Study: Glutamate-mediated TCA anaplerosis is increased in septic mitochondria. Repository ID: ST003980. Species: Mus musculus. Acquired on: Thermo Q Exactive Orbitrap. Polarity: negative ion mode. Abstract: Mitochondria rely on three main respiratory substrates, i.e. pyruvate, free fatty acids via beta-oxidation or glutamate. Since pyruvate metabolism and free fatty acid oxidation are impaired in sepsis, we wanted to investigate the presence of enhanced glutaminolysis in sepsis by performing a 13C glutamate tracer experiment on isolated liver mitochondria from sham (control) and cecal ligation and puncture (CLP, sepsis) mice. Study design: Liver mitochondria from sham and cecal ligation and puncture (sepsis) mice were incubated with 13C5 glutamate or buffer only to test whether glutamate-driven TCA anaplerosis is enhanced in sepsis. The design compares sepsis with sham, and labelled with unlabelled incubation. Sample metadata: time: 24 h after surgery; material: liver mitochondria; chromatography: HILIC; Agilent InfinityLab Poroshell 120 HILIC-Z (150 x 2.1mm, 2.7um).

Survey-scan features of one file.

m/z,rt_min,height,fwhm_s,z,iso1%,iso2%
140.108,24.42,2.9e5,20,-,-,-
300.255,24.45,2.4e6,10,-,-,-
358.261,24.45,4.3e5,8,1,21,-
223.021,24.46,2.3e6,173,-,-,-
216.161,24.49,1.7e6,12,1,11,-
345.016,24.51,4.7e5,107,-,-,-
296.185,24.51,2.0e5,52,-,-,-
230.177,24.52,4.1e5,16,1,16,-
387.027,24.54,7.0e5,109,1,13,-
217.145,24.58,7.7e5,7,1,14,-
206.119,24.58,2.8e5,10,-,-,-
242.177,24.59,1.4e6,8,1,16,-
170.155,24.61,9.3e5,8,1,12,-
324.144,24.62,7.7e5,8,1,18,-
129.092,24.62,5.2e5,9,1,8,-
284.251,24.62,3.1e5,6,-,-,-
284.267,24.62,2.8e5,10,-,-,-
513.429,24.63,2.1e5,9,1,43,-
240.161,24.64,1.2e6,8,-,-,-
448.267,24.64,8.6e5,8,1,26,-
446.386,24.64,2.2e5,8,1,36,-
366.263,24.65,3.8e6,8,1,20,2
494.335,24.65,4.1e5,8,1,23,-
569.528,24.65,3.0e5,5,1,38,-
591.509,24.65,2.3e5,6,1,36,-
210.150,24.66,3.7e6,39,-,-,-
208.135,24.66,8.8e5,9,1,12,-
144.103,24.66,4.9e5,13,-,-,-
297.219,24.66,4.0e5,8,1,17,-
139.077,24.67,4.4e6,16,-,-,-
285.257,24.67,2.2e5,6,-,-,-
241.156,24.71,4.3e5,8,1,16,-
223.096,24.72,6.4e5,8,1,10,-
300.255,24.73,2.5e6,8,1,17,2
353.282,24.73,9.9e5,9,1,23,-
169.124,24.73,3.4e5,9,-,-,-
428.314,24.73,2.4e5,9,1,24,-
142.124,24.74,1.2e6,11,1,9,-
214.182,24.75,2.8e6,184,1,13,-
274.203,24.75,1.2e6,9,1,13,-
211.135,24.76,4.2e6,13,-,-,-
141.092,24.76,1.5e6,12,1,9,-
223.146,24.76,5.2e5,7,1,16,-
244.156,24.76,4.2e5,19,1,18,-
155.119,24.78,2.1e5,13,-,-,-
298.203,24.81,5.1e5,8,1,15,-
181.010,24.81,2.3e5,60,-,-,-
228.161,24.82,1.0e6,6,1,12,-
227.177,24.83,8.0e5,43,-,-,-
73.030,24.83,6.7e5,5,-,-,-
185.130,24.83,5.3e5,8,-,-,-
263.013,24.83,4.4e5,95,-,-,-
110.976,24.87,3.0e6,21,-,-,-
173.119,24.87,3.0e5,5,-,-,-
229.156,24.87,2.4e5,6,-,-,-
226.138,24.88,4.2e5,7,-,-,-
274.104,24.88,3.4e5,14,-,-,-
390.152,24.90,4.0e6,13,1,18,-
408.238,24.90,1.1e6,9,1,22,-
311.123,24.90,7.4e5,7,1,14,-
266.177,24.90,6.0e5,12,1,21,-
386.256,24.90,3.2e5,7,-,-,-
346.095,24.90,3.1e5,10,-,-,-
264.161,24.90,2.7e5,6,-,-,-
557.284,24.91,1.9e6,7,-,-,-
155.033,24.91,8.1e5,10,-,-,-
249.033,24.91,5.9e5,5,1,14,-
227.143,24.91,5.4e5,7,-,-,-
262.122,24.91,2.4e5,7,-,-,-
493.330,24.91,2.2e5,5,-,-,-
973.539,24.92,1.1e6,6,1,56,17
352.175,24.92,7.0e5,9,1,18,-
566.455,24.92,5.5e5,9,1,36,-
284.104,24.92,4.9e5,8,-,-,-
430.145,24.92,2.0e5,18,-,-,-
724.412,24.93,4.6e6,5,1,37,9
182.155,24.93,1.4e6,7,1,13,-
573.278,24.93,3.3e5,7,1,30,-
806.414,24.93,2.6e5,6,1,36,-
294.133,24.94,9.1e5,10,-,-,-
126.129,24.94,6.6e5,8,1,15,-
124.040,24.94,5.6e5,3,-,-,-
558.287,24.94,5.4e5,8,1,25,-
472.156,24.94,5.2e5,15,-,-,-
322.164,24.94,5.0e5,9,1,20,-
497.262,24.94,2.0e5,7,1,37,-
436.221,24.95,1.1e6,9,1,17,9
226.152,24.95,6.7e5,4,-,-,-
226.154,24.95,3.5e5,4,-,-,-
376.136,24.95,2.6e5,14,-,-,-
437.303,24.96,1.5e6,7,1,27,-
210.142,24.96,5.8e5,5,-,-,-
639.286,24.96,2.3e5,9,-,-,-
381.240,24.96,1.9e5,7,-,-,-
240.161,24.97,4.4e6,4,1,15,-
489.296,24.97,2.1e5,5,1,35,-
296.188,24.98,2.4e5,8,-,-,-
490.241,24.98,2.1e5,16,1,24,-
209.265,24.99,2.6e5,6,-,-,-
330.131,24.99,1.9e5,14,-,-,-
212.157,25.00,2.6e6,9,1,4,-
292.154,25.00,1.7e6,9,1,17,-
212.155,25.00,1.4e6,9,1,8,-
211.148,25.00,1.3e6,9,1,11,13
269.089,25.00,1.1e6,73,1,13,8
152.072,25.00,4.7e5,10,-,-,-
246.127,25.00,3.6e5,9,-,-,-
166.087,25.00,2.4e5,9,-,-,-
199.134,25.01,1.6e6,4,-,-,-
214.182,25.01,1.5e6,6,-,-,-
209.068,25.01,9.2e5,69,1,14,-
154.088,25.01,5.9e5,13,-,-,-
209.266,25.01,2.5e5,6,-,-,-
211.040,25.01,2.5e5,7,-,-,-
258.172,25.02,3.3e5,7,-,-,-
210.156,25.03,1.8e6,7,1,11,8
124.041,25.03,1.0e6,8,-,-,-
87.045,25.03,4.9e6,5,-,-,-
110.976,25.03,3.0e6,2,-,-,-
199.134,25.03,1.5e6,6,-,-,-
200.130,25.03,7.0e5,7,-,-,-
244.156,25.04,6.1e5,7,-,-,-
200.138,25.06,1.9e5,11,-,-,-
366.263,25.07,3.4e5,25,-,-,-
210.159,25.09,4.4e5,11,-,-,-
139.077,25.12,2.0e6,39,-,-,-
210.156,25.12,1.1e6,6,-,-,-
282.172,25.12,8.0e5,14,1,15,-
87.045,25.14,5.0e6,9,-,-,-
574.388,25.18,2.4e5,6,1,29,-
314.198,25.18,2.3e5,8,-,-,-
347.235,25.19,1.3e6,6,1,22,-
212.130,25.20,2.4e5,30,-,-,-
312.182,25.21,5.3e5,6,1,17,-
427.020,25.23,2.0e5,144,-,-,-
227.091,25.24,3.3e5,186,-,-,-
87.045,25.27,5.0e6,5,-,-,-
353.282,25.27,1.1e6,8,1,21,-
142.124,25.27,1.0e6,8,1,10,-
200.166,25.29,8.4e5,8,1,12,-
73.030,25.34,9.3e5,25,-,-,-
323.110,25.34,4.5e5,38,-,-,-
227.130,25.35,4.8e5,8,1,13,-
324.180,25.35,3.7e5,7,1,19,-
264.159,25.35,3.3e5,7,1,20,-
237.162,25.35,2.7e5,9,1,17,-
210.145,25.37,3.8e5,14,-,-,-
284.188,25.37,2.2e5,9,-,-,-
283.240,25.39,2.8e5,8,1,19,-
229.145,25.40,2.9e6,6,1,12,-
343.261,25.40,6.5e5,8,1,20,-
311.148,25.40,2.5e5,6,-,-,-
243.172,25.41,2.4e6,8,1,12,-
325.175,25.41,2.3e5,6,-,-,-
134.007,25.42,3.4e6,2,1,11,6
311.198,25.43,4.5e6,7,1,17,-
210.146,25.43,3.5e5,11,-,-,-
138.093,25.43,3.1e5,8,-,-,-
134.007,25.44,5.1e6,5,1,8,4
252.017,25.44,5.8e5,6,1,12,-
254.177,25.44,2.1e5,8,-,-,-
165.979,25.45,1.1e6,6,1,7,7
150.002,25.45,1.0e6,6,1,9,5
334.020,25.45,3.2e5,6,1,17,-
298.203,25.47,2.8e6,7,1,17,-
373.272,25.47,3.5e5,8,-,-,-
380.206,25.47,1.9e5,6,-,-,-
268.193,25.48,6.0e5,9,1,18,-
140.108,25.48,5.3e5,11,1,10,-
293.138,25.48,2.9e5,8,-,-,-
215.129,25.49,2.7e5,35,1,19,-
236.097,25.52,2.8e6,7,1,10,5
173.119,25.52,9.3e5,9,1,10,-
231.161,25.53,1.1e6,6,1,13,-
280.193,25.54,6.7e5,10,1,17,-
233.116,25.54,5.6e5,7,1,12,-
210.146,25.55,2.4e5,3,-,-,-
213.150,25.56,3.0e5,8,-,-,-
309.180,25.57,3.0e5,23,-,-,-
210.156,25.58,2.1e5,9,-,-,-
347.235,25.59,1.8e6,8,1,20,-
310.164,25.59,4.4e5,7,1,15,-
184.171,25.60,2.0e5,9,-,-,-
227.177,25.61,3.0e6,24,1,13,-
158.119,25.61,1.2e6,12,1,9,-
239.141,25.61,6.4e5,6,1,14,-
209.095,25.61,3.3e5,8,-,-,-
340.250,25.65,3.1e6,7,1,20,-
258.172,25.65,2.0e5,7,-,-,-
253.145,25.66,5.2e5,6,1,14,-
87.045,25.68,4.9e6,16,-,-,-
256.156,25.68,3.8e5,8,1,18,-
141.092,25.69,3.7e6,5,-,-,-
280.160,25.69,3.9e5,216,-,-,-
415.319,25.69,3.1e5,8,1,24,-
209.155,25.69,2.5e5,7,-,-,-
223.096,25.70,1.3e6,8,1,11,-
330.229,25.70,3.9e5,8,1,20,-
305.099,25.70,2.8e5,7,-,-,-
283.240,25.71,6.9e5,9,1,16,-
142.096,25.71,3.3e5,9,-,-,-
165.129,25.71,2.8e5,9,-,-,-
368.301,25.72,2.3e5,9,-,-,-
239.177,25.74,2.2e6,8,1,13,-
405.229,25.74,4.1e5,6,1,24,-
166.088,25.74,3.4e5,8,-,-,-
268.229,25.74,2.9e5,7,1,22,-
224.024,25.74,2.0e5,196,-,-,-
367.298,25.75,1.0e6,11,-,-,-
183.139,25.75,5.9e5,10,1,13,-
285.219,25.75,2.0e5,10,-,-,-
455.314,25.76,2.2e5,8,1,24,-
193.087,25.76,2.2e5,13,-,-,-
299.271,25.77,4.6e5,13,-,-,-
284.187,25.79,5.7e5,9,1,16,-
228.161,25.80,4.0e6,7,1,13,-
212.166,25.80,4.3e5,11,1,15,-
185.119,25.80,3.0e5,7,-,-,-
131.072,25.80,2.3e5,7,-,-,-
224.130,25.80,2.0e5,36,-,-,-
310.164,25.81,4.9e5,7,1,16,-
380.206,25.85,5.2e5,6,1,19,-
87.045,25.87,5.0e6,5,-,-,-
98.061,25.87,8.9e5,38,-,-,-
277.145,25.87,4.1e5,5,1,15,-
252.161,25.87,2.2e5,11,-,-,-
143.108,25.89,4.1e6,8,1,9,-
225.111,25.89,9.0e5,6,1,11,-
304.066,25.89,4.0e5,6,1,15,-
307.115,25.89,2.0e5,8,-,-,-
87.045,25.90,4.7e6,5,-,-,-
193.091,25.90,8.3e5,6,-,-,-
312.182,25.90,3.1e5,7,1,20,-
172.098,25.91,5.0e5,37,-,-,-
281.224,25.91,4.4e5,14,1,18,-
278.141,25.91,2.1e5,6,-,-,-
252.198,25.92,2.4e5,8,-,-,-
293.188,25.93,7.9e5,8,1,18,-
296.188,25.96,7.3e5,11,-,-,-
305.083,25.97,3.5e5,12,-,-,-
284.188,25.99,2.6e5,8,-,-,-
371.256,25.99,2.4e5,12,1,24,-
322.164,26.01,2.7e6,6,1,15,-
170.119,26.02,1.5e6,8,1,9,-
404.168,26.02,7.4e5,6,1,19,-
314.198,26.02,5.8e5,6,1,21,-
188.112,26.03,3.5e5,6,-,-,-
236.079,26.03,2.7e5,6,-,-,-
209.155,26.05,1.5e6,6,1,14,-
253.145,26.05,1.3e6,6,1,16,-
335.148,26.05,2.2e5,6,-,-,-
257.188,26.06,2.6e5,13,-,-,-
279.161,26.09,2.9e5,6,-,-,-
367.334,26.10,2.6e5,9,1,28,-
427.356,26.11,3.3e5,9,1,26,-
321.129,26.12,5.0e5,11,1,15,-
127.002,26.14,1.1e6,211,-,-,-
342.302,26.14,3.5e5,8,1,24,-
359.256,26.14,2.6e5,11,1,24,-
305.024,26.15,1.4e6,185,-,-,-
286.203,26.15,1.4e6,11,1,18,-
318.229,26.15,8.1e5,10,1,18,-
94.030,26.15,6.7e5,264,-,-,-
294.185,26.15,4.4e5,8,1,18,-
215.185,26.15,3.5e5,215,-,-,-
272.188,26.18,2.1e5,9,-,-,-
226.182,26.19,3.7e6,10,1,14,-
343.261,26.19,1.9e6,8,1,17,-
283.240,26.19,9.4e5,8,1,17,-
296.188,26.19,6.3e5,9,-,-,-
339.230,26.19,4.4e5,6,1,19,-
319.217,26.19,3.1e5,7,-,-,-
298.276,26.20,3.3e5,9,1,18,-
187.134,26.21,2.6e5,8,-,-,-
286.167,26.22,2.6e5,6,-,-,-
230.177,26.24,3.3e6,16,1,13,-
145.087,26.24,2.7e6,8,1,8,-
208.135,26.24,5.1e5,15,1,15,-
252.074,26.24,4.8e5,6,1,9,-
298.203,26.26,4.7e6,6,1,18,-
380.206,26.26,7.7e5,6,1,21,-
87.045,26.27,4.5e6,2,-,-,-
227.130,26.28,3.8e6,7,1,14,-
183.139,26.29,1.2e6,7,1,13,-
213.150,26.31,5.9e5,11,1,16,-
241.050,26.32,6.8e5,5,1,10,11
315.182,26.32,4.0e5,6,1,20,-
363.230,26.32,2.3e5,7,1,22,-
87.045,26.34,5.1e6,18,-,-,-
381.238,26.35,2.7e5,9,1,20,-
209.086,26.35,2.0e5,6,-,-,-
214.182,26.36,2.7e6,259,-,-,-
143.108,26.36,2.6e6,8,1,9,-
223.021,26.36,2.4e6,202,-,-,-
345.016,26.36,6.1e5,181,-,-,-
225.111,26.36,5.4e5,6,1,11,-
282.208,26.37,9.7e5,12,1,18,-
185.044,26.37,7.6e5,199,1,8,-
263.013,26.37,6.0e5,178,-,-,-
246.982,26.40,2.8e5,142,-,-,-
195.140,26.40,2.8e5,19,-,-,-
371.256,26.41,5.3e5,8,1,22,-
223.135,26.42,2.6e5,8,-,-,-
251.214,26.42,2.3e5,11,1,21,-
279.209,26.43,1.6e6,8,1,19,-
223.182,26.43,7.8e5,8,1,14,-
215.166,26.43,3.5e5,9,1,14,-
192.140,26.43,3.0e5,15,-,-,-
297.048,26.44,5.3e5,7,-,-,-
242.177,26.46,1.6e6,7,1,15,-
445.188,26.46,5.0e5,6,1,27,-
223.029,26.47,1.2e6,2,-,-,-
337.287,26.47,3.3e5,11,1,26,-
243.172,26.47,2.6e5,15,-,-,-
186.150,26.48,2.4e5,18,-,-,-
222.187,26.48,2.2e5,8,-,-,-
102.056,26.48,2.2e5,24,-,-,-
214.145,26.48,2.2e5,21,-,-,-
281.224,26.49,3.3e6,8,1,16,-
301.112,26.49,1.9e5,6,-,-,-
252.198,26.51,2.3e5,12,-,-,-
223.029,26.52,4.2e6,7,1,5,10
239.060,26.52,3.1e6,8,1,6,10
224.029,26.53,5.9e5,8,-,-,-
240.060,26.53,4.8e5,8,-,-,-
228.161,26.54,2.4e6,8,1,12,-
296.188,26.54,9.2e5,9,1,20,-
310.203,26.55,6.1e5,7,1,17,-
253.084,26.55,3.7e5,5,-,-,-
334.251,26.57,8.4e5,8,1,22,-
415.319,26.58,2.8e5,13,1,26,-
167.144,26.58,2.1e5,8,-,-,-
342.266,26.61,8.3e5,8,1,21,-
229.145,26.61,2.5e5,11,-,-,-
243.161,26.63,2.1e6,6,1,15,-
265.143,26.63,5.6e5,5,1,15,-
383.293,26.64,2.8e5,7,1,23,-
270.245,26.65,3.3e5,13,-,-,-
380.206,26.66,2.5e6,6,1,20,-
462.210,26.66,6.7e5,6,1,24,-
187.134,26.67,1.2e6,9,1,10,-
295.203,26.68,5.4e5,9,1,21,-
314.198,26.68,5.1e5,7,1,21,-
411.288,26.68,2.5e5,6,-,-,-
467.275,26.69,4.4e5,6,1,23,-
87.045,26.75,5.1e6,8,-,-,-
207.140,26.75,6.4e5,5,1,14,-
227.166,26.75,3.2e5,7,-,-,-
155.108,26.75,2.0e5,6,-,-,-
253.193,26.77,2.5e5,7,-,-,-
309.219,26.79,6.6e5,9,-,-,-
140.108,26.80,4.3e6,8,1,8,-
299.235,26.80,4.0e6,17,1,15,-
211.135,26.80,3.5e6,8,1,13,-
266.213,26.80,3.3e6,8,1,18,-
326.234,26.80,3.3e6,8,1,20,-
302.190,26.80,4.1e5,8,1,22,34
225.161,26.81,7.3e5,8,1,14,-
167.144,26.81,6.9e5,8,1,14,-
381.238,26.81,4.9e5,8,1,22,-
194.156,26.82,2.8e6,8,1,13,-
383.256,26.82,1.2e6,8,1,25,-
401.340,26.82,1.2e6,10,1,25,-
280.193,26.82,1.0e6,9,1,16,10
547.329,26.82,8.2e5,7,1,36,-
154.064,26.82,2.1e5,6,-,-,-
342.229,26.83,1.4e6,15,-,-,-
239.068,26.83,1.0e6,6,1,12,-
272.188,26.83,4.8e5,6,1,17,-
318.185,26.83,4.5e5,8,-,-,-
223.135,26.83,2.1e5,8,-,-,-
406.184,26.86,2.8e5,6,1,23,-
99.007,26.86,2.2e5,91,-,-,-
198.187,26.87,3.9e6,6,1,14,-
142.124,26.87,1.5e6,6,1,8,-
113.022,26.87,9.1e5,121,-,-,-
318.981,26.87,5.6e5,5,-,-,-
367.261,26.87,4.3e5,5,1,26,-
375.279,26.87,3.7e5,8,1,22,31
400.327,26.87,3.6e5,10,-,-,-
223.083,26.87,2.9e5,15,-,-,-
214.145,26.87,2.6e5,6,-,-,-
283.105,26.87,2.4e5,49,-,-,-
339.302,26.88,2.1e6,10,1,20,-
242.177,26.88,4.9e5,7,1,14,-
324.180,26.89,2.9e5,5,-,-,-
236.106,26.90,4.7e6,3,1,14,-
399.324,26.90,1.5e6,10,-,-,-
256.193,26.90,9.8e5,6,1,13,-
353.245,26.90,9.5e5,11,1,18,-
87.045,26.91,4.8e6,10,-,-,-
296.188,26.91,4.7e5,10,-,-,-
251.166,26.91,3.5e5,7,-,-,-
345.277,26.91,3.3e5,14,1,18,-
285.256,26.91,2.4e5,29,-,-,-
221.155,26.92,3.4e6,6,1,15,-
375.180,26.92,1.5e6,6,1,21,-
220.147,26.92,1.3e6,6,1,15,-
181.010,26.92,3.9e5,170,-,-,-
457.183,26.92,3.0e5,6,1,23,-
